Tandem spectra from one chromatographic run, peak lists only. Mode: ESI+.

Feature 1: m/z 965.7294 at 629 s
ProductMz | rel. int. %
158.962 | 8
216.925 | 8
218.892 | 3
218.918 | 3
226.953 | 38
270.973 | 5
294.933 | 8
352.891 | 6
362.930 | 6
420.890 | 5
422.882 | 7
430.902 | 6
488.868 | 3
498.902 | 5
565.453 | 3
897.751 | 5
898.745 | 3
965.729 | 100

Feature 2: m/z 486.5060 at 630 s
ProductMz | rel. int. %
135.005 | 3
148.036 | 3
148.929 | 2
149.019 | 3
158.965 | 14
213.013 | 4
216.920 | 10
226.953 | 6
281.992 | 3
296.251 | 3
321.141 | 5
421.232 | 13
484.462 | 2
486.503 | 100

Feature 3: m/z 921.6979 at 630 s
ProductMz | rel. int. %
158.960 | 11
216.921 | 5
226.914 | 4
226.950 | 24
270.979 | 4
294.940 | 3
310.267 | 4
319.207 | 3
321.238 | 4
362.932 | 4
396.924 | 3
420.859 | 3
420.893 | 7
421.238 | 4
575.481 | 3
855.661 | 4
919.735 | 3
921.700 | 100

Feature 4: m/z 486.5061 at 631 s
ProductMz | rel. int. %
135.000 | 23
158.964 | 75
213.014 | 37
216.924 | 100
217.081 | 29
226.947 | 23
294.942 | 20
321.154 | 39
377.219 | 25
421.211 | 26

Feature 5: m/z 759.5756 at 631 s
ProductMz | rel. int. %
146.987 | 7
158.963 | 22
176.070 | 7
184.070 | 20
185.077 | 9
216.888 | 5
216.922 | 29
218.922 | 9
226.951 | 100
270.969 | 5
294.944 | 13
352.904 | 20
421.242 | 9
535.326 | 5
647.461 | 17
648.413 | 9
757.566 | 5
759.572 | 79

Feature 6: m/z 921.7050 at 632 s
ProductMz | rel. int. %
104.967 | 3
135.008 | 7
148.956 | 5
158.967 | 10
216.917 | 5
226.953 | 27
243.943 | 4
270.931 | 4
270.972 | 11
271.120 | 3
309.273 | 3
312.048 | 4
321.231 | 4
362.925 | 7
421.231 | 3
639.498 | 4
918.757 | 4
921.707 | 100

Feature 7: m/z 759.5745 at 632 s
ProductMz | rel. int. %
135.001 | 8
158.968 | 19
184.073 | 45
200.948 | 14
216.924 | 36
218.909 | 14
226.889 | 9
226.952 | 100
270.974 | 7
294.938 | 7
352.885 | 11
362.921 | 13
420.881 | 7
421.228 | 14
647.372 | 8
647.459 | 25
648.446 | 12
759.571 | 86

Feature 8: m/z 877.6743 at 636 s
ProductMz | rel. int. %
135.001 | 9
158.964 | 11
216.922 | 38
218.915 | 13
226.950 | 32
268.950 | 5
270.981 | 9
289.002 | 5
294.953 | 5
311.926 | 7
336.929 | 8
362.922 | 5
474.965 | 7
616.552 | 11
642.542 | 5
642.596 | 5
741.512 | 5
877.669 | 100

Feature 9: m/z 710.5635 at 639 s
ProductMz | rel. int. %
158.964 | 3
642.577 | 100
643.509 | 11
643.581 | 54
644.576 | 8

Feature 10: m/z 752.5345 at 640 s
ProductMz | rel. int. %
616.560 | 100
617.565 | 36
618.568 | 8
686.656 | 5
709.381 | 27
710.373 | 13
711.313 | 3
711.376 | 13
712.376 | 7

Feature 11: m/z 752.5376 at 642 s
ProductMz | rel. int. %
216.919 | 5
226.954 | 6
421.240 | 3
616.432 | 8
616.562 | 100
617.562 | 39
618.569 | 11
686.642 | 3
694.343 | 4
709.242 | 6
709.377 | 79
710.378 | 39
711.380 | 56
712.374 | 15
713.378 | 6
750.409 | 4
750.631 | 5

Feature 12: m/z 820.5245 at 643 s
ProductMz | rel. int. %
134.999 | 11
158.896 | 7
158.963 | 100
195.026 | 5
216.923 | 17
226.951 | 95
270.979 | 12
271.991 | 6
294.944 | 6
321.146 | 6
421.144 | 7
421.233 | 35
422.238 | 10
616.559 | 32
617.483 | 5
617.550 | 12
685.430 | 6
686.644 | 8

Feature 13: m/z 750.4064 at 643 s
ProductMz | rel. int. %
135.000 | 4
158.961 | 5
216.921 | 4
226.954 | 6
270.976 | 6
616.441 | 6
616.560 | 79
617.498 | 5
617.559 | 15
709.381 | 100
710.284 | 5
710.384 | 41
711.256 | 6
711.376 | 48
712.281 | 4
712.381 | 18
713.400 | 4
750.405 | 4

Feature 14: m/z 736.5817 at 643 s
ProductMz | rel. int. %
135.001 | 8
158.963 | 6
184.074 | 8
216.922 | 4
226.907 | 4
226.951 | 23
228.953 | 3
260.939 | 3
262.949 | 5
270.983 | 7
337.236 | 5
362.927 | 4
421.220 | 8
616.567 | 4
668.592 | 100
669.599 | 48
670.598 | 14
674.484 | 3

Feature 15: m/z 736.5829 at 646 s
ProductMz | rel. int. %
135.002 | 17
158.965 | 17
184.071 | 7
200.951 | 10
216.929 | 5
226.946 | 34
227.957 | 5
229.078 | 4
270.946 | 8
270.976 | 16
393.056 | 4
668.367 | 5
668.504 | 20
668.595 | 100
669.596 | 55
670.600 | 13
720.683 | 4
734.578 | 6

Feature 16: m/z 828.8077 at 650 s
ProductMz | rel. int. %
158.964 | 10
200.956 | 14
216.914 | 14
218.922 | 21
226.952 | 100
243.944 | 7
244.966 | 8
270.981 | 13
286.906 | 6
294.940 | 9
351.006 | 9
352.865 | 9
352.896 | 21
362.920 | 7
420.891 | 17
421.230 | 7
430.905 | 11
488.874 | 7

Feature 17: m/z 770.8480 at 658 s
ProductMz | rel. int. %
158.958 | 10
226.951 | 100
294.932 | 8
362.929 | 10
430.906 | 6

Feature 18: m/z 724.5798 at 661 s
ProductMz | rel. int. %
218.916 | 5
226.952 | 12
420.940 | 3
656.586 | 100
657.592 | 49
658.603 | 11
685.433 | 13
686.424 | 3
722.619 | 3

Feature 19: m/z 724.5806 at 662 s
ProductMz | rel. int. %
135.000 | 5
158.963 | 3
200.954 | 3
226.952 | 4
315.003 | 4
656.415 | 3
656.451 | 4
656.589 | 100
657.471 | 3
657.597 | 52
658.582 | 19
660.601 | 3
685.447 | 7

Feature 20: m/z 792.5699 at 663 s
ProductMz | rel. int. %
158.964 | 5
216.912 | 5
226.951 | 10
270.979 | 3
301.215 | 3
314.934 | 4
315.002 | 5
421.204 | 3
656.472 | 6
656.596 | 100
657.505 | 6
657.599 | 67
658.609 | 19
660.594 | 9

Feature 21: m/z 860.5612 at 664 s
ProductMz | rel. int. %
158.964 | 97
216.923 | 4
226.907 | 6
226.953 | 100
244.963 | 5
249.232 | 4
270.972 | 11
271.990 | 4
313.019 | 4
315.005 | 13
421.221 | 6
450.930 | 6
656.532 | 11
656.600 | 33
657.560 | 9
657.592 | 19
658.560 | 6
794.885 | 5

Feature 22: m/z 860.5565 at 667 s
ProductMz | rel. int. %
130.042 | 8
134.993 | 6
158.964 | 86
182.126 | 6
195.136 | 6
226.952 | 100
245.957 | 6
270.972 | 9
325.023 | 6
365.016 | 5
421.235 | 6
656.582 | 16
657.564 | 6
657.603 | 8

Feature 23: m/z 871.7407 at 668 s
ProductMz | rel. int. %
158.964 | 21
226.953 | 46
270.974 | 18
294.922 | 6
295.954 | 8
319.222 | 11
321.245 | 13
362.925 | 11
430.917 | 10
498.867 | 8
498.894 | 8
613.487 | 7
614.492 | 6
615.491 | 26
616.501 | 11
869.597 | 8
869.723 | 39
871.741 | 100

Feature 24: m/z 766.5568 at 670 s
ProductMz | rel. int. %
134.999 | 14
158.966 | 11
216.916 | 8
226.907 | 11
226.951 | 100
252.175 | 6
270.947 | 7
294.940 | 16
329.225 | 7
358.886 | 6
362.881 | 8
362.930 | 13
421.242 | 11
630.398 | 6
630.579 | 64
631.574 | 29
764.135 | 6
764.201 | 8

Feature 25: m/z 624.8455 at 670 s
ProductMz | rel. int. %
158.965 | 9
200.961 | 6
214.992 | 4
216.926 | 26
218.919 | 8
226.951 | 25
264.268 | 4
270.992 | 5
287.164 | 4
352.899 | 4
353.897 | 5
421.233 | 26
422.219 | 10
477.987 | 5
540.023 | 8
621.948 | 14
622.027 | 100
623.024 | 29

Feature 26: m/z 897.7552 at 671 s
ProductMz | rel. int. %
158.960 | 9
216.923 | 9
226.950 | 36
303.225 | 5
319.223 | 16
321.240 | 19
421.202 | 4
430.869 | 5
577.517 | 6
599.503 | 5
613.480 | 7
615.491 | 15
616.506 | 7
639.494 | 4
641.511 | 10
642.476 | 4
895.730 | 32
897.750 | 100

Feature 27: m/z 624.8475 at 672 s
ProductMz | rel. int. %
134.986 | 4
158.965 | 12
176.067 | 6
216.885 | 4
216.921 | 17
218.917 | 7
226.928 | 5
226.955 | 15
286.049 | 4
421.228 | 10
422.225 | 6
478.978 | 3
540.007 | 3
621.519 | 4
622.028 | 100
622.423 | 5
622.940 | 5
623.024 | 23

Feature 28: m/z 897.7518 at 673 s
ProductMz | rel. int. %
158.965 | 5
226.950 | 25
270.979 | 8
319.223 | 15
321.186 | 4
321.236 | 11
430.913 | 4
599.503 | 4
613.482 | 6
615.488 | 10
616.495 | 8
639.495 | 4
641.519 | 5
642.523 | 5
895.572 | 4
895.620 | 9
895.739 | 28
897.754 | 100

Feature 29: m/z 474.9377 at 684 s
ProductMz | rel. int. %
107.081 | 5
134.015 | 11
134.934 | 5
134.961 | 9
135.001 | 100
136.002 | 6
137.008 | 7
200.951 | 11
201.036 | 6
201.959 | 6
226.951 | 5
263.199 | 6
270.976 | 9
472.343 | 5
473.334 | 6

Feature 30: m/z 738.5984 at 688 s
ProductMz | rel. int. %
670.608 | 100
671.613 | 49
672.615 | 11

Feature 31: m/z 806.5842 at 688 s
ProductMz | rel. int. %
670.609 | 100
671.611 | 45
672.619 | 10

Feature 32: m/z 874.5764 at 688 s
ProductMz | rel. int. %
158.963 | 91
226.950 | 100
670.518 | 5
670.612 | 33
671.613 | 16
870.732 | 4
871.739 | 6

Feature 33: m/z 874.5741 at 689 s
ProductMz | rel. int. %
158.964 | 86
159.968 | 5
226.951 | 100
227.957 | 4
670.610 | 27
671.620 | 14
672.619 | 4
870.701 | 4
871.729 | 4
872.726 | 3

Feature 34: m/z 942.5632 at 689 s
ProductMz | rel. int. %
158.963 | 32
226.951 | 100
227.952 | 4
294.934 | 11
670.611 | 17
671.622 | 6

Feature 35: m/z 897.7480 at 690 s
ProductMz | rel. int. %
96.088 | 5
319.189 | 21
319.223 | 39
320.232 | 8
321.245 | 16
577.526 | 6
599.506 | 10
613.475 | 18
615.505 | 7
639.492 | 8
641.490 | 7
641.532 | 10
670.610 | 12
895.391 | 5
895.467 | 7
895.585 | 10
895.741 | 100
897.745 | 78

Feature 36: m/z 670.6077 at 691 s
ProductMz | rel. int. %
670.607 | 100

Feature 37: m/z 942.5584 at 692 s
ProductMz | rel. int. %
158.964 | 31
226.950 | 100
227.951 | 4
294.941 | 15
670.610 | 18
671.568 | 5
671.618 | 11

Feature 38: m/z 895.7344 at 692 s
ProductMz | rel. int. %
107.963 | 4
123.116 | 6
246.082 | 5
247.115 | 5
293.206 | 5
319.220 | 45
320.228 | 11
321.223 | 16
322.243 | 4
339.208 | 4
577.509 | 6
613.473 | 20
615.452 | 4
639.495 | 7
640.529 | 4
641.464 | 6
672.580 | 4
895.739 | 100

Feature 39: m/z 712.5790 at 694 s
ProductMz | rel. int. %
644.592 | 100
645.593 | 47
646.593 | 11

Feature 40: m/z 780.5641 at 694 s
ProductMz | rel. int. %
644.421 | 4
644.469 | 7
644.590 | 100
645.589 | 43
646.602 | 13

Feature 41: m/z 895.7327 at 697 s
ProductMz | rel. int. %
135.005 | 12
176.075 | 6
226.952 | 17
243.944 | 6
247.077 | 5
319.218 | 44
320.224 | 10
418.965 | 5
613.447 | 7
613.481 | 12
614.402 | 5
615.485 | 10
639.494 | 13
670.625 | 5
825.425 | 6
895.729 | 100

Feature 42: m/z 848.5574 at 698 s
ProductMz | rel. int. %
135.003 | 3
158.965 | 100
198.129 | 3
198.991 | 3
200.002 | 3
225.117 | 4
226.910 | 11
226.950 | 99
227.955 | 4
560.423 | 3
599.523 | 3
644.508 | 4
644.595 | 33
645.513 | 10
645.589 | 16
646.605 | 5
670.640 | 3
782.574 | 4

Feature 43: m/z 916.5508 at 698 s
ProductMz | rel. int. %
158.964 | 33
226.951 | 100
227.955 | 4
294.935 | 10
644.543 | 5
644.597 | 15
645.587 | 4

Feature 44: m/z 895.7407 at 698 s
ProductMz | rel. int. %
123.109 | 5
135.002 | 10
152.972 | 5
158.971 | 14
176.038 | 6
226.855 | 5
226.952 | 11
319.226 | 48
321.254 | 6
613.433 | 6
613.485 | 7
614.482 | 5
615.494 | 8
639.498 | 14
641.527 | 6
670.615 | 6
893.736 | 7
895.747 | 100

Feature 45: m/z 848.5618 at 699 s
ProductMz | rel. int. %
135.003 | 4
158.964 | 100
159.971 | 4
226.952 | 95
644.506 | 5
644.590 | 29
645.512 | 5
645.545 | 4
645.594 | 15

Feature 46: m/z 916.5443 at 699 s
ProductMz | rel. int. %
135.003 | 3
158.964 | 25
226.952 | 100
294.940 | 15
644.590 | 13
645.594 | 8

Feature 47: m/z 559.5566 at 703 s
ProductMz | rel. int. %
135.009 | 10
146.969 | 6
148.990 | 6
158.953 | 7
162.057 | 5
176.048 | 5
216.918 | 12
221.048 | 6
270.976 | 10
321.145 | 10
421.145 | 5
421.222 | 14
422.237 | 7
557.593 | 6
559.554 | 100

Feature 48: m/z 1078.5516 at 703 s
ProductMz | rel. int. %
158.950 | 10
226.899 | 3
226.950 | 100
227.954 | 5
270.979 | 4
294.939 | 21
348.984 | 4
362.923 | 18
430.910 | 6
645.599 | 4
670.599 | 5

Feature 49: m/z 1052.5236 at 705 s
ProductMz | rel. int. %
158.962 | 26
226.911 | 12
226.951 | 100
228.953 | 4
270.972 | 8
287.965 | 3
294.931 | 13
295.935 | 3
362.887 | 5
362.927 | 13
364.919 | 3
430.893 | 8
610.886 | 4
644.594 | 3

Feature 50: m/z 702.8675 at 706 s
ProductMz | rel. int. %
158.965 | 44
226.951 | 100
227.952 | 5
228.959 | 3
294.939 | 11
362.920 | 7

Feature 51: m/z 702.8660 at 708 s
ProductMz | rel. int. %
158.965 | 31
226.896 | 4
226.953 | 100
227.956 | 4
294.938 | 6
362.921 | 11

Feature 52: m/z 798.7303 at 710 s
ProductMz | rel. int. %
135.003 | 14
150.995 | 7
158.959 | 10
226.953 | 30
260.148 | 5
264.272 | 6
294.941 | 5
320.958 | 5
324.893 | 9
325.218 | 9
325.965 | 5
433.273 | 6
460.994 | 7
542.434 | 6
542.499 | 11
543.492 | 9
732.645 | 5
798.733 | 100

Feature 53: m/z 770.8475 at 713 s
ProductMz | rel. int. %
158.964 | 21
226.949 | 100
227.951 | 5
294.936 | 8
329.240 | 5
362.923 | 16
430.917 | 7
485.295 | 4
700.638 | 3

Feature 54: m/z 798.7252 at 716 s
ProductMz | rel. int. %
137.091 | 4
158.963 | 12
200.947 | 7
226.910 | 6
226.948 | 40
252.969 | 6
256.963 | 6
270.970 | 7
396.896 | 4
430.910 | 4
461.004 | 4
542.242 | 5
542.412 | 5
542.495 | 22
543.490 | 5
730.596 | 6
795.552 | 5
798.723 | 100

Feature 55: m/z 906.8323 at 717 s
ProductMz | rel. int. %
158.966 | 14
216.916 | 4
226.898 | 7
226.950 | 100
227.952 | 7
270.971 | 4
294.933 | 12
329.245 | 8
330.243 | 6
362.919 | 47
363.933 | 3
364.942 | 3
430.913 | 20
432.912 | 3
485.290 | 4
486.316 | 5
498.883 | 7
566.874 | 8

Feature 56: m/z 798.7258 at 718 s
ProductMz | rel. int. %
135.001 | 4
158.966 | 15
226.947 | 24
256.956 | 4
268.992 | 4
270.951 | 4
270.977 | 6
294.929 | 4
352.874 | 4
362.925 | 4
364.753 | 4
458.929 | 4
542.485 | 19
543.229 | 4
543.497 | 11
544.499 | 6
658.658 | 3
798.730 | 100

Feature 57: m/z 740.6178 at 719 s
ProductMz | rel. int. %
134.998 | 5
158.962 | 4
200.950 | 15
226.950 | 11
265.957 | 4
268.963 | 5
270.980 | 7
329.943 | 3
336.926 | 4
670.540 | 6
670.610 | 14
671.561 | 5
671.612 | 14
672.620 | 100
673.562 | 9
673.628 | 36
674.570 | 3
674.630 | 9

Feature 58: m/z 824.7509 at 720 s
ProductMz | rel. int. %
158.968 | 19
200.953 | 6
216.922 | 7
226.894 | 6
226.950 | 34
270.966 | 7
348.995 | 11
352.906 | 8
409.156 | 6
418.957 | 5
421.233 | 7
430.918 | 6
542.238 | 8
542.453 | 14
672.619 | 7
756.543 | 6
822.771 | 6
824.753 | 100

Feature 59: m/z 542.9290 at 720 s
ProductMz | rel. int. %
134.000 | 5
134.020 | 11
134.976 | 7
135.000 | 100
158.963 | 11
200.952 | 23
202.989 | 12
204.060 | 15
226.933 | 9
226.955 | 6
270.983 | 18
311.281 | 7
540.372 | 6
540.424 | 6
540.516 | 6
540.540 | 8

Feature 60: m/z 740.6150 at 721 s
ProductMz | rel. int. %
158.963 | 8
200.952 | 10
226.952 | 19
270.971 | 5
362.916 | 3
421.205 | 4
468.993 | 4
670.610 | 10
671.606 | 5
671.639 | 5
672.624 | 100
673.533 | 5
673.627 | 53
674.637 | 14

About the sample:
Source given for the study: animalia
Mass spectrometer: maXis
Preparation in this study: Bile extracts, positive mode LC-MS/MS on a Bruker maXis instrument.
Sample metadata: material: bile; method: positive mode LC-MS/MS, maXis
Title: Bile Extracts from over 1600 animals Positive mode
